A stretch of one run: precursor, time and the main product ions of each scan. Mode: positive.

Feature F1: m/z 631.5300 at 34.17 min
strong (>30%): 518.4832 519.4485
medium (5-30%): 476.4813 477.4500 545.4871
weak (<5%): 432.4154 433.3807 475.4755

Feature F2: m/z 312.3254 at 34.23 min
strong (>30%): 294.2824
medium (5-30%): 74.1066 95.1089 192.1525 199.0914 223.2163 228.2638 252.2981 253.2987 266.2017 268.3382 284.3506 295.3044
weak (<5%): 84.0440 112.0647 125.1078 161.9944 181.2258 195.0840 234.2775 255.3145 277.1744

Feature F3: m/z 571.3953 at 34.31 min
strong (>30%): 513.3844 553.4984 554.5248 563.0551
medium (5-30%): 203.1285 267.0808 283.3188 367.2794 369.4084 371.2976 372.3242 426.6517 441.4315 451.4759 459.4110 473.4326 486.4331 495.5262 497.4366 508.5236 511.1936 512.1914 514.5114 515.4370 527.5575 528.5201 535.4297 536.6471 552.5645
weak (<5%): 297.2177 436.9770 449.5304 454.5482 456.4349 483.5206 543.5602

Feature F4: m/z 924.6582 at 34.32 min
strong (>30%): 227.1997
medium (5-30%): 171.1374 283.2622

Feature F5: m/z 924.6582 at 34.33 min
strong (>30%): 227.1519
medium (5-30%): 227.8227 283.2657 907.7249
weak (<5%): 255.1940

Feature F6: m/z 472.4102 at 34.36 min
strong (>30%): 417.2814 454.3292 455.3500
medium (5-30%): 204.0295 230.1775 233.1362 248.1154 255.3109 315.1990 328.2068 342.3130 345.2866 346.1900 356.3844 385.2875 387.2832 394.1146 395.2967 398.3642 409.2048 412.3615 413.2205 414.2881 415.2694 416.3411 426.4990 427.3554 436.2966 437.3242 441.3730 444.4420 456.1745 463.7091
weak (<5%): 369.2699 370.4496 399.3238

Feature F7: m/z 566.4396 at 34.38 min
strong (>30%): 369.3863 548.5655 549.5490
medium (5-30%): 309.3778 312.2726 366.3810 429.4546 448.5065 466.4442 475.3858 479.4962 492.5083 502.7658 503.5871 506.4720 508.5757 509.4144 510.5223 511.4113 519.5502 521.6284 522.5494 530.5247 531.5764 534.4510 536.5527 547.8352
weak (<5%): 281.9902 336.9616 365.3303 367.2928 419.4604 436.3210 449.4763 478.3782 495.3954

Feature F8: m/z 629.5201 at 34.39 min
strong (>30%): 517.3959 629.5199
medium (5-30%): 431.3354 475.3978 543.4598
weak (<5%): 363.2729 461.3330 487.3973 614.4977

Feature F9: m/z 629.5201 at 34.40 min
strong (>30%): 517.4755
medium (5-30%): 431.4221 461.4102 475.4907 487.4916 518.1983 543.5598
weak (<5%): 364.3600

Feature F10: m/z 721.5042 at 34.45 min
strong (>30%): 184.0126 571.3994 661.5792 663.5558 702.7056 703.7517
medium (5-30%): 309.2654 327.1860 397.2785 427.2363 467.4082 468.4235 489.4328 520.6622 533.4178 547.5129 572.4214 573.5662 581.4000 606.5827 608.5004 609.4664 619.4630 623.6222 636.4225 645.5201 647.4746 660.7875 662.6317 664.7095 676.8657 677.6558 685.6742 689.4449 697.6167 704.6650

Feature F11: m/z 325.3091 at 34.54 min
strong (>30%): 256.2625
medium (5-30%): 140.1066 153.0692 229.1011 233.0353 284.2943 298.3094
weak (<5%): 95.0853 97.1009 102.0912 214.0863 280.2990 282.3152 308.3300

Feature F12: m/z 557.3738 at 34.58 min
strong (>30%): 445.2489 501.3116 557.3741
medium (5-30%): 295.1451 389.1867

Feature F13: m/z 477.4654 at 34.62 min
strong (>30%): 459.4655
medium (5-30%): 109.0158 123.1131 151.1093 193.1595 441.3885 460.4301
weak (<5%): 137.1629 165.1565 179.0896 191.1680 353.2720 364.2822 365.3273 417.3045 421.3658 431.4754

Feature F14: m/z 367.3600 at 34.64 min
strong (>30%): 311.1433 349.3450
medium (5-30%): 109.0548 111.0624 123.1502 137.0673 181.1129 255.1691 291.3186 297.3493 309.3236 331.3401 335.4062 339.2157 367.3644
weak (<5%): 95.0467 121.0810 125.0476 129.0972 149.0881 153.0293 157.0604 163.1108 165.1610 177.2099 191.1400 205.2221 213.2000 241.0650 265.2473 269.2993 293.2832 307.3035 321.3069 350.1731

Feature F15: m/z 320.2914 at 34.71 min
strong (>30%): 152.1526 303.2537
medium (5-30%): 149.0629 159.0929 165.1989 169.1118 179.1935 189.2309 205.0391 206.2490 206.9713 213.1481 215.1996 218.9745 227.2382 236.1731 237.2852 238.3022 244.2768 249.2799 256.8794 259.2010 263.2836 274.2798 275.3303 285.1948 292.2781 305.2175

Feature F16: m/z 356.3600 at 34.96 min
strong (>30%): 284.3302 285.0089 286.0089 300.3252 338.3410
medium (5-30%): 104.0341 267.9979 282.3181 287.0068 295.2991 298.3370 324.3337 326.3400 328.3238 328.3557

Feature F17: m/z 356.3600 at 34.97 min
strong (>30%): 300.3473 338.3748 339.2646
medium (5-30%): 104.0999 266.9203 268.0573 269.0651 282.3231 284.3573 295.3696 296.2920 297.3389 310.3663 312.3230 339.9593
weak (<5%): 270.3098 311.2877 326.4065

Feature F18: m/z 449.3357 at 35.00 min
strong (>30%): 431.3723
medium (5-30%): 123.0458 151.0868 389.3464 391.4640 403.4333 413.4450 419.4866 432.4193
weak (<5%): 165.1417 309.1786 349.2534 361.3696 375.3874 393.3440 405.4305 417.4688 433.2047

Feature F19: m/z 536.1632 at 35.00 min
strong (>30%): 149.0445 281.0503 299.0609 344.9754
medium (5-30%): 147.0651 167.0550 221.0838 223.0629 225.0423 239.0943 326.9646 341.0168 359.0273 415.0354
weak (<5%): 355.0689

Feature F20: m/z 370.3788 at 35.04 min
strong (>30%): 353.3404 355.0911
medium (5-30%): 259.1129 315.3429 335.3418
weak (<5%): 129.0605 147.0121 241.2425 336.3858 354.2901 355.9799

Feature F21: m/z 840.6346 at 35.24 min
strong (>30%): 227.1711
medium (5-30%): 227.8470 359.2130 655.6329 823.7410
weak (<5%): 271.1927 822.6656

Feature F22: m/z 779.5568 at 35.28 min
strong (>30%): 184.0728
medium (5-30%): 100.0555 103.9444 157.1720 185.0761 210.1573 243.0273 294.3270 375.2229 410.0924 491.1896 513.3522 517.7058 568.7178 715.8018 773.2678
weak (<5%): 95.9651 305.3563 305.3704

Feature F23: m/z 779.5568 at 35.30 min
strong (>30%): 719.5973 761.6042 762.4755
medium (5-30%): 184.0616 336.3898 386.3529 497.2377 503.4629 557.2129 561.3922 594.6271 606.8280 621.6477 636.0057 638.5898 655.7820 661.7391 663.6361 667.5497 674.7494 681.7642 685.6333 691.4928 694.5542 703.5842 705.4871 720.6000 721.6759 734.0359 736.2195 743.5624 744.6206 747.5070 750.0201 763.4396 767.6686

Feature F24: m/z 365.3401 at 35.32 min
strong (>30%): 95.0853 97.1010 109.1009 111.1166 113.0594 123.0802 123.1165 137.0957 137.1320 151.1477 155.1061 294.2784 347.3293 365.3369
medium (5-30%): 109.0646 111.0802 121.1009 125.1321 127.0751 135.1165 141.0905 149.1322 151.1113 165.1269 165.1632 169.1218 179.1426 179.1788 183.1374 193.1581 193.1945 197.1530 207.1738 221.1891 295.2822 319.3358

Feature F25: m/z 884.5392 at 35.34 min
strong (>30%): 171.1375 227.1999 283.2624
medium (5-30%): 184.0725 797.5004
weak (<5%): 199.1687 255.2319

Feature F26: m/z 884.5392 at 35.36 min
strong (>30%): 227.1632 283.2580
medium (5-30%): 797.5889 799.5785 810.3257 852.7130 866.6200 867.5670
weak (<5%): 499.6529 587.4681 624.7207 825.5730 826.7533 848.7609 863.4243

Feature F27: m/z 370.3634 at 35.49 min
strong (>30%): 352.3564
medium (5-30%): 95.0853 314.3406 340.3565
weak (<5%): 97.1010 109.1009 111.1166 118.0493 324.3261 325.3289

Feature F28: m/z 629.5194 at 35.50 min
strong (>30%): 517.3959 629.5196
medium (5-30%): 431.3356 475.3979 543.4601
weak (<5%): 363.2732 461.3330 487.3972 556.4687 614.4963

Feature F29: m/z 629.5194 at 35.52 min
strong (>30%): 517.4648
medium (5-30%): 431.3865 475.4862 487.4746 543.5280 629.5264
weak (<5%): 364.3259 461.4256 612.6042

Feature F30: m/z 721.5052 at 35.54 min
strong (>30%): 309.2576 353.1279 606.6830 661.4801 663.4753 703.5245 704.4750
medium (5-30%): 184.0011 310.2805 420.4452 423.3569 496.4655 505.3895 523.4050 528.4982 591.5168 607.8239 608.5523 619.5037 623.6148 631.5824 633.6463 636.4621 640.5608 643.6715 645.6028 647.6636 656.9534 662.6693 665.6293 672.6904 674.2781 675.6294 677.6353 685.5552 709.5658

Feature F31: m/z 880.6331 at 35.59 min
strong (>30%): 227.1457
medium (5-30%): 283.2204 863.6360
weak (<5%): 255.2086 793.5663

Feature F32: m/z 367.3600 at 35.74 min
strong (>30%): 331.3343 349.3199
medium (5-30%): 95.1148 97.0890 109.1116 111.0848 123.0460 125.0759 137.1171 139.1292 149.0571 151.1448 153.0404 163.0927 191.0916 205.1255 241.2797 254.1653 255.2787 269.2309 283.2439 291.3400 297.2617 307.1723 309.2617 311.1959 321.3785 339.3521 348.4241 350.3598
weak (<5%): 167.1090 177.1321 213.1887 226.1982 240.2190 268.3373

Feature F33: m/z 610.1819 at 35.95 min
strong (>30%): 355.0688
medium (5-30%): 149.0444 221.0836 239.0941 281.0502 285.0087 299.0607 344.9752 400.9833 415.0350 418.9942
weak (<5%): 167.0549 266.9982

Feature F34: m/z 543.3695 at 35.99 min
strong (>30%): 483.2745 487.3618 525.4505 526.4097
medium (5-30%): 151.0828 307.2054 309.2698 337.2226 340.3814 341.4130 342.3079 357.2262 367.3442 385.2648 411.2437 413.3314 425.3053 426.4818 431.3406 455.2476 467.5645 469.3659 484.4406 485.4503 495.4845 496.4898 497.5600 498.4478 501.5116 507.2899 508.4283 511.5725 524.5838
weak (<5%): 441.2320 480.5252 499.5303

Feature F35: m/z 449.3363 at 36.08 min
strong (>30%): 419.4552 431.3596
medium (5-30%): 123.0547 389.4611 391.4309 393.2440 403.4201 405.4008 413.4283 432.4921
weak (<5%): 109.1111 337.3082 361.3124 362.4203 373.3976 375.4012 417.3897

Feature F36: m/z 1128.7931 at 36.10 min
strong (>30%): 255.2058
medium (5-30%): 227.1558 387.3876 1111.2314 1111.8899
weak (<5%): 359.3137

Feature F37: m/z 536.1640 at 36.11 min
strong (>30%): 149.0444 281.0501 299.0607 415.0352
medium (5-30%): 167.0549 221.0836 223.0628 225.0422 239.0941 326.9646 341.0165 344.9752 359.0273
weak (<5%): 147.0651 355.0679 417.8557

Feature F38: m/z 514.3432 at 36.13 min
strong (>30%): 402.2181 458.2805 514.3435
medium (5-30%): 252.1142 270.1245 326.1870 346.1555

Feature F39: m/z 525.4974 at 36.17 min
strong (>30%): 507.5197 508.7020
medium (5-30%): 255.1967 297.2113 437.4497 451.5082 465.4389 467.4812 469.3253 470.4263 489.5049 490.5479 506.7921 512.0218
weak (<5%): 269.1888 281.3424 298.2309 307.3104 323.3054 339.9497 354.3371 363.3095 423.3445 425.3135 441.3178 447.4123 466.4419 480.6946 493.4720 495.4730

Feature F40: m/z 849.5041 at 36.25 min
strong (>30%): 385.2281 831.5322 849.4930
medium (5-30%): 213.1303 225.1777 269.2388 293.2078 311.1393 381.3461 387.3220 465.2490 606.0731 621.6415 648.8181 661.7172 664.6785 695.5861 757.5742 761.8431 762.6682 763.8193 764.8805 775.6051 777.5758 789.6281 790.6500 793.5773 814.6740 817.7020 832.4390
weak (<5%): 453.1046 463.2983 523.3868 687.5770 700.4957 791.7345

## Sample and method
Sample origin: Homo sapiens
Mass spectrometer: LTQ Orbitrap Velos
Sample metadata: time: 36 h; material: primary lung fibroblasts; treatment: mock infection (control); method: lipidomics LC-MS/MS, HSST3 column, positive mode
Study: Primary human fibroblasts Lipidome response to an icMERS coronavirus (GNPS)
